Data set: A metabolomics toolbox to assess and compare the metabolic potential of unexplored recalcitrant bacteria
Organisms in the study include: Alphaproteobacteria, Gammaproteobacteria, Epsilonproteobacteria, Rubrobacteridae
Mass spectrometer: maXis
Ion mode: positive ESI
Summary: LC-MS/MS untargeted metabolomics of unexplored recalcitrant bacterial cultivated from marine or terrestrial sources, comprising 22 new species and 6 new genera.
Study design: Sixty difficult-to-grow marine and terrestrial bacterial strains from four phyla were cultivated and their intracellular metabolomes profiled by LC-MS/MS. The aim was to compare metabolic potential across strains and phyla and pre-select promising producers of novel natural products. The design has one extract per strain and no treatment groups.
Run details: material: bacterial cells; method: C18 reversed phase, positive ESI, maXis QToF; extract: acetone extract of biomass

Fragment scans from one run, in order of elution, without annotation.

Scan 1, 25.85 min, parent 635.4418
TALL, above 25% of base peak	635.442
SHORT, below 5%	633.450; 309.279; 226.951; 90.977

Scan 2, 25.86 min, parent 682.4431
TALL, above 25% of base peak	649.453; 648.952; 648.450
MEDIUM, 5-25%	649.955
SHORT, below 5%	650.455; 613.930

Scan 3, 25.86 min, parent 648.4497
TALL, above 25% of base peak	648.449
SHORT, below 5%	310.282; 309.279

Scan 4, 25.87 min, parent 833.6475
TALL, above 25% of base peak	833.647
SHORT, below 5%	648.449

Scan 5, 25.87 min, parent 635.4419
TALL, above 25% of base peak	635.442
SHORT, below 5%	633.447; 309.279; 226.952; 90.976

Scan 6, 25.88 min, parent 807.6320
TALL, above 25% of base peak	807.631
SHORT, below 5%	670.463; 649.955; 649.455; 648.953; 648.449; 635.942; 635.442; 265.962; 226.951

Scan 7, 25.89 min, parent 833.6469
TALL, above 25% of base peak	833.647
SHORT, below 5%	648.449

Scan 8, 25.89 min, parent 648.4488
TALL, above 25% of base peak	648.449
SHORT, below 5%	309.280

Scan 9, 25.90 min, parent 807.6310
TALL, above 25% of base peak	807.631
SHORT, below 5%	670.962; 670.464; 649.955; 649.452; 648.951; 648.449; 636.444; 635.944; 635.442

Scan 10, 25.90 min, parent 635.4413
TALL, above 25% of base peak	635.442
SHORT, below 5%	633.446; 309.279; 226.951

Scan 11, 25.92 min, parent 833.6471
TALL, above 25% of base peak	833.648

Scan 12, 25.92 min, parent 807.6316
TALL, above 25% of base peak	807.633
MEDIUM, 5-25%	670.966; 670.465
SHORT, below 5%	671.469; 649.957; 649.455; 648.451; 635.943; 635.442; 226.953

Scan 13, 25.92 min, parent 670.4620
TALL, above 25% of base peak	670.464
SHORT, below 5%	636.446; 635.944; 635.443; 310.281; 309.279; 265.962

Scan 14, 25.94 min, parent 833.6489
TALL, above 25% of base peak	833.648

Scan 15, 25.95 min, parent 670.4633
TALL, above 25% of base peak	670.463
SHORT, below 5%	635.941; 635.442; 310.283; 309.280; 265.963

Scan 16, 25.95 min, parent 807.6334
TALL, above 25% of base peak	807.632
MEDIUM, 5-25%	670.965; 670.463
SHORT, below 5%	671.965; 671.467; 265.963; 226.952

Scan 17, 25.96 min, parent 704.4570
TALL, above 25% of base peak	671.466; 670.965; 670.463
MEDIUM, 5-25%	671.969
SHORT, below 5%	672.472; 648.951; 648.453; 635.945; 635.443; 226.952

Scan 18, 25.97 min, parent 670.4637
TALL, above 25% of base peak	670.463
SHORT, below 5%	310.282; 309.279

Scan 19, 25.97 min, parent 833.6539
TALL, above 25% of base peak	833.647
SHORT, below 5%	802.037; 801.534

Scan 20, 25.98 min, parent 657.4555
TALL, above 25% of base peak	657.455
MEDIUM, 5-25%	655.457
SHORT, below 5%	591.496; 309.278

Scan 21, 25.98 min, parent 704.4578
TALL, above 25% of base peak	671.465; 670.964; 670.462
MEDIUM, 5-25%	671.966
SHORT, below 5%	672.467; 648.450; 226.951; 90.977

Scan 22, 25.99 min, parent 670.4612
TALL, above 25% of base peak	670.462
SHORT, below 5%	310.282; 309.279

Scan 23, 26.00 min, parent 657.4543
TALL, above 25% of base peak	657.454
SHORT, below 5%	655.457; 591.496; 309.280; 283.264

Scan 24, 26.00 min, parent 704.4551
TALL, above 25% of base peak	671.465; 670.964; 670.462
MEDIUM, 5-25%	671.967
SHORT, below 5%	672.471; 226.952; 90.976

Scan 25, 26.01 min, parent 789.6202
TALL, above 25% of base peak	789.620
MEDIUM, 5-25%	670.964; 670.463
SHORT, below 5%	671.465; 657.956; 657.454

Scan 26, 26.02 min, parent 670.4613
TALL, above 25% of base peak	670.462
SHORT, below 5%	310.283; 309.279

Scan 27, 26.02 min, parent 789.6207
TALL, above 25% of base peak	789.619
MEDIUM, 5-25%	670.963; 670.462
SHORT, below 5%	671.965; 671.467; 657.958; 657.455

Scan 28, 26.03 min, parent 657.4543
TALL, above 25% of base peak	657.454
SHORT, below 5%	655.458; 309.279; 283.263

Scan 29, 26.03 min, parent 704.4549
TALL, above 25% of base peak	671.465; 670.964; 670.462
MEDIUM, 5-25%	671.966
SHORT, below 5%	672.470; 226.951; 90.977

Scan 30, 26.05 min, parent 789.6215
TALL, above 25% of base peak	789.621
MEDIUM, 5-25%	670.462
SHORT, below 5%	671.466; 670.963; 657.455

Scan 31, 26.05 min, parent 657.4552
TALL, above 25% of base peak	657.455
SHORT, below 5%	655.459; 309.279; 283.262

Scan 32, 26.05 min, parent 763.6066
TALL, above 25% of base peak	763.606
SHORT, below 5%	693.479; 692.977; 657.451

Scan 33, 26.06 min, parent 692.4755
TALL, above 25% of base peak	692.475
MEDIUM, 5-25%	657.956; 657.455
SHORT, below 5%	658.963; 658.457; 310.282; 309.279

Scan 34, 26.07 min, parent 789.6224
TALL, above 25% of base peak	789.622
SHORT, below 5%	670.966; 670.464

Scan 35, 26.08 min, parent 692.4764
TALL, above 25% of base peak	692.477
SHORT, below 5%	658.459; 657.958; 657.455; 310.283; 309.280

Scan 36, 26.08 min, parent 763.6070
TALL, above 25% of base peak	763.605
SHORT, below 5%	693.479; 692.976

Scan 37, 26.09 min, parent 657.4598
TALL, above 25% of base peak	657.455
SHORT, below 5%	655.458; 283.264

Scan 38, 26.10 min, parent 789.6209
TALL, above 25% of base peak	789.621

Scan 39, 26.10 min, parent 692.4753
TALL, above 25% of base peak	692.475
SHORT, below 5%	657.455; 310.282; 309.279

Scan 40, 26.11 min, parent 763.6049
TALL, above 25% of base peak	763.606
MEDIUM, 5-25%	692.977
SHORT, below 5%	693.981; 693.479

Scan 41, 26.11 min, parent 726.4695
TALL, above 25% of base peak	693.479; 692.977; 692.476
MEDIUM, 5-25%	693.980
SHORT, below 5%	694.483; 670.965; 670.460; 657.954; 657.454

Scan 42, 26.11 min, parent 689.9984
TALL, above 25% of base peak	309.280
MEDIUM, 5-25%	310.283
SHORT, below 5%	687.451; 657.958; 657.457; 311.285; 271.151; 265.254; 83.085; 69.070

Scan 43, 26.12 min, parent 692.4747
TALL, above 25% of base peak	692.475
SHORT, below 5%	310.283; 309.279

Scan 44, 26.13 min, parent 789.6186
TALL, above 25% of base peak	789.620

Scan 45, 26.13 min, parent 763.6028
TALL, above 25% of base peak	763.606
MEDIUM, 5-25%	693.479; 692.978
SHORT, below 5%	694.481; 693.981

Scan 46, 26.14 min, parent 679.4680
TALL, above 25% of base peak	679.467
MEDIUM, 5-25%	677.472
SHORT, below 5%	309.279; 283.265

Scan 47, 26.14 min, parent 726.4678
TALL, above 25% of base peak	693.478; 692.977; 692.475
MEDIUM, 5-25%	693.979
SHORT, below 5%	694.482

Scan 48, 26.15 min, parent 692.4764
TALL, above 25% of base peak	692.476
SHORT, below 5%	310.283; 309.280

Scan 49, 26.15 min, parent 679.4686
TALL, above 25% of base peak	679.468
SHORT, below 5%	677.471; 309.280; 283.264

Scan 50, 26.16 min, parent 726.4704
TALL, above 25% of base peak	693.479; 692.978; 692.476
MEDIUM, 5-25%	693.981
SHORT, below 5%	694.484

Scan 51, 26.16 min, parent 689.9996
TALL, above 25% of base peak	309.279
MEDIUM, 5-25%	310.283
SHORT, below 5%	689.998; 687.451; 311.285; 271.151; 265.253; 95.086; 83.085; 81.070

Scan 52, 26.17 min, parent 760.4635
TALL, above 25% of base peak	693.480; 692.977; 692.476
MEDIUM, 5-25%	693.980
SHORT, below 5%	694.483

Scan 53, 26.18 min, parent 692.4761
TALL, above 25% of base peak	692.475
MEDIUM, 5-25%	309.279
SHORT, below 5%	310.282

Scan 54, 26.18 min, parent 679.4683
TALL, above 25% of base peak	679.468
SHORT, below 5%	677.472; 309.279; 283.264

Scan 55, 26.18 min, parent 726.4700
TALL, above 25% of base peak	693.478; 692.977; 692.475
MEDIUM, 5-25%	693.979
SHORT, below 5%	694.482

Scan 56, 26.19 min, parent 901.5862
TALL, above 25% of base peak	901.586
SHORT, below 5%	692.976; 692.478

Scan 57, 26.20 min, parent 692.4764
TALL, above 25% of base peak	692.476
SHORT, below 5%	310.283; 309.279

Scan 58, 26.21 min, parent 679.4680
TALL, above 25% of base peak	679.468
SHORT, below 5%	677.471; 309.279; 283.263

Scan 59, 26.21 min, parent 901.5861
TALL, above 25% of base peak	901.585
SHORT, below 5%	692.478

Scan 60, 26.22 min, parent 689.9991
TALL, above 25% of base peak	309.280
MEDIUM, 5-25%	687.957; 310.283
SHORT, below 5%	687.453; 265.251; 95.085; 83.085; 81.071; 69.069

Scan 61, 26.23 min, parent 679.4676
TALL, above 25% of base peak	679.468
SHORT, below 5%	677.474; 309.280; 283.263

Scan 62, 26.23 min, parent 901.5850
TALL, above 25% of base peak	901.585

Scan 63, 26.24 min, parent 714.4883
TALL, above 25% of base peak	714.489
MEDIUM, 5-25%	679.970; 679.467
SHORT, below 5%	680.471; 309.279

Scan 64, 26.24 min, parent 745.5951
TALL, above 25% of base peak	745.595
MEDIUM, 5-25%	692.477
SHORT, below 5%	714.991; 714.489; 693.481; 692.977; 679.968; 679.467

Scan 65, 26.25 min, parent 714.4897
TALL, above 25% of base peak	714.490
SHORT, below 5%	680.473; 679.971; 679.467; 310.283; 309.279

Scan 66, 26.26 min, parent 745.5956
TALL, above 25% of base peak	745.595
SHORT, below 5%	715.491; 714.993; 714.488; 692.978; 692.476; 679.969; 679.469

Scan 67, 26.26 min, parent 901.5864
TALL, above 25% of base peak	901.586

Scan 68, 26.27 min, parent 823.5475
TALL, above 25% of base peak	823.548

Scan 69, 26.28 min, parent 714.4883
TALL, above 25% of base peak	714.489
SHORT, below 5%	679.469; 310.283; 309.279

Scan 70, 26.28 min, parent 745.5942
TALL, above 25% of base peak	745.594
MEDIUM, 5-25%	714.489
SHORT, below 5%	715.491; 714.990

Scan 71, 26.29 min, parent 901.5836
TALL, above 25% of base peak	901.586

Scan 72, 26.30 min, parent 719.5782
TALL, above 25% of base peak	719.581
SHORT, below 5%	717.499; 716.997; 309.280

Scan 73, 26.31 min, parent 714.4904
TALL, above 25% of base peak	714.489
SHORT, below 5%	310.284; 309.279

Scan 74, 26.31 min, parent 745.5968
TALL, above 25% of base peak	745.595
MEDIUM, 5-25%	714.489
SHORT, below 5%	715.493; 714.990

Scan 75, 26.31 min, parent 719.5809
TALL, above 25% of base peak	719.579
SHORT, below 5%	716.994

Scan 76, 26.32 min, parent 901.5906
TALL, above 25% of base peak	901.585

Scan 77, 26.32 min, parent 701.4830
TALL, above 25% of base peak	701.480
SHORT, below 5%	699.478; 309.278

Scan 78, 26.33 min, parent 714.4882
TALL, above 25% of base peak	714.489
MEDIUM, 5-25%	309.279
SHORT, below 5%	310.282

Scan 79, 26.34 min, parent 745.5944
TALL, above 25% of base peak	745.595
MEDIUM, 5-25%	714.990; 714.489
SHORT, below 5%	715.491

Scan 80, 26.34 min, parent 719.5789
TALL, above 25% of base peak	719.580
SHORT, below 5%	716.996; 309.280

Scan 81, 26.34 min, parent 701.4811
TALL, above 25% of base peak	701.481
SHORT, below 5%	699.483; 309.279; 283.263

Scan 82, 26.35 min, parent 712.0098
TALL, above 25% of base peak	309.279
MEDIUM, 5-25%	310.283
SHORT, below 5%	712.010; 311.285; 271.153; 265.252; 95.085; 83.086; 81.070; 69.070

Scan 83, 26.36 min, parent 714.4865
TALL, above 25% of base peak	714.489
SHORT, below 5%	310.282; 309.280

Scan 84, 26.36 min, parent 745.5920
TALL, above 25% of base peak	745.594
MEDIUM, 5-25%	714.991; 714.489
SHORT, below 5%	715.493

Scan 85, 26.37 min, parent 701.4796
TALL, above 25% of base peak	701.481
SHORT, below 5%	699.483; 309.278; 283.263

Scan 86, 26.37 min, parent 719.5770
TALL, above 25% of base peak	719.579
MEDIUM, 5-25%	716.995
SHORT, below 5%	717.497

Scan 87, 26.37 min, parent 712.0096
TALL, above 25% of base peak	309.279
MEDIUM, 5-25%	310.282
SHORT, below 5%	712.013; 595.415; 271.151; 121.101; 83.086; 81.070; 69.070; 67.054

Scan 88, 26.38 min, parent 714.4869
TALL, above 25% of base peak	714.489
SHORT, below 5%	310.282; 309.279

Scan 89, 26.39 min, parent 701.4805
TALL, above 25% of base peak	701.480
SHORT, below 5%	699.484; 309.279; 283.263

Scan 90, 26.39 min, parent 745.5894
TALL, above 25% of base peak	745.594
MEDIUM, 5-25%	714.990; 714.488
SHORT, below 5%	715.490

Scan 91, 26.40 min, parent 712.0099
TALL, above 25% of base peak	310.282; 309.279
MEDIUM, 5-25%	712.012
SHORT, below 5%	709.968; 709.469; 315.178; 311.285; 265.252; 95.086; 69.070

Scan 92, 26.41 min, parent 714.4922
TALL, above 25% of base peak	714.488
SHORT, below 5%	310.283; 309.279

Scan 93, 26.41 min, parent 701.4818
TALL, above 25% of base peak	701.481
SHORT, below 5%	310.281; 309.279; 284.268; 283.263

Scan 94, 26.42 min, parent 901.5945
TALL, above 25% of base peak	901.586

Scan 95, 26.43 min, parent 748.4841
TALL, above 25% of base peak	746.598; 714.990; 714.489
MEDIUM, 5-25%	745.594; 715.993; 715.492
SHORT, below 5%	716.496; 710.381; 709.379

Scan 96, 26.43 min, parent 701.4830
TALL, above 25% of base peak	701.481
SHORT, below 5%	309.280; 283.263

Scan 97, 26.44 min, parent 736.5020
TALL, above 25% of base peak	736.503; 701.482
MEDIUM, 5-25%	702.488; 701.983; 309.280

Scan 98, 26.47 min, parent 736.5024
TALL, above 25% of base peak	736.502
MEDIUM, 5-25%	701.982; 701.481
SHORT, below 5%	702.989; 702.484; 309.280

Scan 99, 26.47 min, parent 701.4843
TALL, above 25% of base peak	701.481
SHORT, below 5%	309.279; 283.264

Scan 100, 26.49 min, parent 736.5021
TALL, above 25% of base peak	736.502
SHORT, below 5%	702.482; 701.981; 701.481; 310.283; 309.279
